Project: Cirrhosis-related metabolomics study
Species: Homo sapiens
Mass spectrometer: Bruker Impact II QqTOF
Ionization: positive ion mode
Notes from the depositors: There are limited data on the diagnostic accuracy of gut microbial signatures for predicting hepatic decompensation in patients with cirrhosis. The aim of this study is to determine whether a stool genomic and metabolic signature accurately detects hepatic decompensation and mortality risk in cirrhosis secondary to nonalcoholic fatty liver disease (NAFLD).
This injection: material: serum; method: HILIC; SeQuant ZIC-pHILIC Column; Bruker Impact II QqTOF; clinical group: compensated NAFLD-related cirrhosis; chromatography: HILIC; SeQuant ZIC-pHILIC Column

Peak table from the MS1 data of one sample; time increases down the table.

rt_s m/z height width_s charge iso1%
122 867.598 2.6e3 20 1 86
122 588.744 2.6e3 17 - -
122 967.666 2.5e3 20 - -
122 435.312 2.4e3 12 - -
125 560.396 1.1e4 20 1 26
125 604.423 1.1e4 17 1 33
125 648.451 1.1e4 20 1 38
125 516.370 9.7e3 21 1 30
125 692.478 8.7e3 23 1 44
125 472.344 7.5e3 23 - -
125 736.505 7.4e3 23 1 44
125 794.546 6.5e3 23 1 54
125 279.232 4.5e3 35 - -
125 714.494 4.4e3 26 3 68
125 665.796 3.6e3 21 3 80
125 661.126 3.6e3 23 - -
125 695.149 3.5e3 20 3 124
125 593.415 3.4e3 17 - -
125 675.802 3.3e3 17 3 84
125 705.152 3.3e3 23 - -
125 699.818 3.3e3 20 3 97
125 617.762 3.3e3 14 - -
125 671.129 3.2e3 20 3 115
125 753.521 3.1e3 29 3 83
125 582.401 3.1e3 20 - -
125 690.810 3.1e3 20 3 81
125 816.563 3.0e3 29 - -
125 642.112 3.0e3 14 3 106
125 763.195 3.0e3 29 - -
125 709.824 3.0e3 29 3 94
125 450.317 2.8e3 17 - -
125 680.805 2.8e3 23 3 107
125 772.871 2.7e3 12 3 102
125 661.790 2.7e3 15 - -
125 882.607 2.6e3 17 - -
125 724.170 2.6e3 15 3 160
125 845.583 2.6e3 15 - -
125 685.145 2.5e3 18 3 132
125 749.182 2.5e3 26 - -
125 777.869 2.5e3 20 - -
